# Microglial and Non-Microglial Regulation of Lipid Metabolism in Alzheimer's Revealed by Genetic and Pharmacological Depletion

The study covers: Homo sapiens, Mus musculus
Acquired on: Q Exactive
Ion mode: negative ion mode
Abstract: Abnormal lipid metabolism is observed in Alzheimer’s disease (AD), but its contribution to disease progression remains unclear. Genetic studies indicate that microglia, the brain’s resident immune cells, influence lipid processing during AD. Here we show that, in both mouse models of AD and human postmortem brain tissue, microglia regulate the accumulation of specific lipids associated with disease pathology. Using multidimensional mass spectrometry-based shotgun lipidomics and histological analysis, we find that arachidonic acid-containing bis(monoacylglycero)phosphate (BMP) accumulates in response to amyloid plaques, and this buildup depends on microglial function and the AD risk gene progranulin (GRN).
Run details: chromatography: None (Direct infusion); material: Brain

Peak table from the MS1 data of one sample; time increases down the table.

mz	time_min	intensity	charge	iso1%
781.556	3.19	4.5e4	-	-
754.549	3.19	3.9e4	-	-
659.517	3.20	4.0e4	-	-
641.524	3.20	3.3e4	-	-
579.445	3.21	4.3e4	-	-
904.513	3.21	4.3e4	-	-
876.524	3.22	4.0e4	-	-
585.124	3.23	4.3e4	-	-
730.562	3.23	4.3e4	-	-
680.572	3.23	4.1e4	-	-
590.497	3.23	4.0e4	-	-
534.237	3.23	3.7e4	-	-
752.555	3.24	3.7e4	-	-
515.347	3.25	3.3e4	-	-
825.520	3.26	4.1e4	-	-
894.939	3.26	4.1e4	-	-
783.529	3.27	3.9e4	-	-
738.943	3.27	3.8e4	-	-
531.302	3.27	3.7e4	-	-
830.624	3.28	4.5e4	-	-
591.400	3.28	4.2e4	-	-
656.572	3.28	4.1e4	-	-
523.228	3.28	3.8e4	-	-
851.609	3.28	3.6e4	-	-
921.612	3.29	4.5e4	-	-
689.482	3.29	4.2e4	-	-
861.545	3.29	4.0e4	-	-
598.429	3.30	3.6e4	-	-
881.536	3.31	4.6e4	-	-
830.482	3.31	4.4e4	-	-
922.605	3.31	4.3e4	-	-
545.318	3.31	4.0e4	-	-
903.601	3.31	3.7e4	-	-
879.496	3.31	3.7e4	-	-
870.618	3.31	3.3e4	-	-
941.800	3.32	3.6e4	-	-
507.197	3.32	3.1e4	-	-
902.635	3.33	3.5e4	-	-
858.654	3.34	4.5e4	-	-
599.317	3.34	4.4e4	-	-
610.448	3.34	3.8e4	-	-
838.536	3.35	4.4e4	-	-
781.556	3.35	4.2e4	-	-
808.543	3.36	4.1e4	-	-
855.520	3.37	4.2e4	-	-
760.582	3.37	4.1e4	-	-
765.536	3.37	4.1e4	-	-
810.595	3.37	3.8e4	-	-
845.606	3.38	4.6e4	-	-
802.955	3.39	4.5e4	-	-
726.453	3.39	4.5e4	-	-
845.542	3.39	4.5e4	-	-
820.602	3.39	4.4e4	-	-
626.525	3.40	4.6e4	-	-
792.564	3.40	4.6e4	-	-
544.369	3.40	4.4e4	-	-
826.430	3.40	4.0e4	-	-
769.392	3.40	3.8e4	-	-
743.437	3.42	4.0e4	-	-
895.483	3.42	3.6e4	-	-
781.473	3.42	3.5e4	-	-
560.400	3.43	4.6e4	-	-
786.927	3.43	4.5e4	-	-
910.459	3.43	4.2e4	-	-
579.445	3.44	4.7e4	-	-
851.493	3.44	3.5e4	-	-
643.444	3.46	3.9e4	-	-
877.669	3.46	3.3e4	-	-
760.945	3.47	4.6e4	-	-
785.487	3.47	4.4e4	-	-
832.540	3.47	4.3e4	-	-
628.379	3.47	2.9e4	-	-
730.562	3.48	4.5e4	-	-
536.960	3.48	3.3e4	-	-
800.561	3.49	4.4e4	-	-
746.556	3.49	4.3e4	-	-
656.572	3.49	3.6e4	-	-
668.960	3.50	3.5e4	-	-
809.932	3.51	4.6e4	-	-
835.576	3.51	3.8e4	-	-
819.571	3.51	3.7e4	-	-
531.302	3.51	3.5e4	-	-
752.555	3.53	4.5e4	-	-
818.579	3.53	3.7e4	-	-
809.588	3.55	4.3e4	-	-
736.947	3.55	3.2e4	-	-
991.913	3.57	4.6e4	-	-
922.605	3.57	4.0e4	-	-
881.536	3.57	3.3e4	-	-
765.537	3.58	4.6e4	-	-
810.597	3.58	3.9e4	-	-
583.428	3.58	3.4e4	-	-
604.513	3.58	3.0e4	-	-
738.942	3.58	4.0e4	-	-
944.507	3.58	3.8e4	-	-
570.946	3.58	3.7e4	-	-
864.613	3.59	4.1e4	-	-
586.957	3.59	4.1e4	-	-
500.252	3.59	3.9e4	-	-
820.539	3.59	3.5e4	-	-
845.542	3.61	4.6e4	-	-
879.497	3.61	3.9e4	-	-
785.486	3.61	3.5e4	-	-
568.265	3.62	4.6e4	-	-
874.603	3.62	4.1e4	-	-
778.532	3.64	3.8e4	-	-
887.843	3.64	3.5e4	-	-
838.536	3.65	4.5e4	-	-
656.571	3.65	3.3e4	-	-
531.302	3.65	4.7e4	-	-
659.516	3.65	3.8e4	-	-
565.366	3.65	3.7e4	-	-
941.916	3.66	4.5e4	-	-
501.278	3.67	4.4e4	-	-
590.497	3.67	3.5e4	-	-
849.593	3.68	3.9e4	-	-
598.429	3.70	4.4e4	-	-
848.563	3.70	4.2e4	-	-
836.468	3.70	4.1e4	-	-
654.556	3.70	4.0e4	-	-
819.570	3.70	3.9e4	-	-
730.562	3.71	4.5e4	-	-
738.387	3.71	4.0e4	-	-
944.506	3.71	3.6e4	-	-
810.941	3.72	3.8e4	-	-
626.525	3.72	3.5e4	-	-
876.524	3.72	3.3e4	-	-
921.845	3.72	4.3e4	-	-
852.934	3.72	4.2e4	-	-
652.949	3.72	4.1e4	-	-
849.571	3.72	3.2e4	-	-
921.612	3.73	3.8e4	-	-
910.459	3.73	3.7e4	-	-
770.566	3.73	3.4e4	-	-
898.484	3.73	3.3e4	-	-
878.517	3.74	4.1e4	-	-
591.399	3.77	3.8e4	-	-
874.485	3.77	3.6e4	-	-
890.680	3.77	3.5e4	-	-
685.587	3.78	3.5e4	-	-
845.606	3.78	3.2e4	-	-
820.602	3.78	4.0e4	-	-
785.486	3.79	4.6e4	-	-
560.400	3.79	4.4e4	-	-
754.549	3.79	4.3e4	-	-
846.498	3.79	4.3e4	-	-
830.624	3.79	4.0e4	-	-
579.445	3.80	3.4e4	-	-
544.368	3.81	3.8e4	-	-
849.593	3.82	4.2e4	-	-
800.561	3.82	4.1e4	-	-
809.933	3.82	3.7e4	-	-
636.953	3.82	3.3e4	-	-
988.924	3.83	4.3e4	-	-
628.379	3.83	4.0e4	-	-
702.541	3.84	4.4e4	-	-
876.524	3.85	3.9e4	-	-
858.654	3.85	4.4e4	-	-
715.564	3.87	4.6e4	-	-
760.944	3.87	4.2e4	-	-
922.605	3.87	4.2e4	-	-
770.566	3.88	4.1e4	-	-
879.497	3.88	3.8e4	-	-
538.268	3.88	3.6e4	-	-
916.650	3.88	3.1e4	-	-
921.611	3.90	3.7e4	-	-
654.556	3.91	4.0e4	-	-
876.524	3.91	3.7e4	-	-
874.485	3.92	4.1e4	-	-
659.517	3.92	4.1e4	-	-
680.571	3.92	4.1e4	-	-
590.497	3.93	4.6e4	-	-
874.603	3.93	4.0e4	-	-
912.457	3.93	3.8e4	-	-
583.427	3.93	3.4e4	-	-
531.302	3.94	3.5e4	-	-
626.525	3.97	4.2e4	-	-
921.845	3.97	4.0e4	-	-
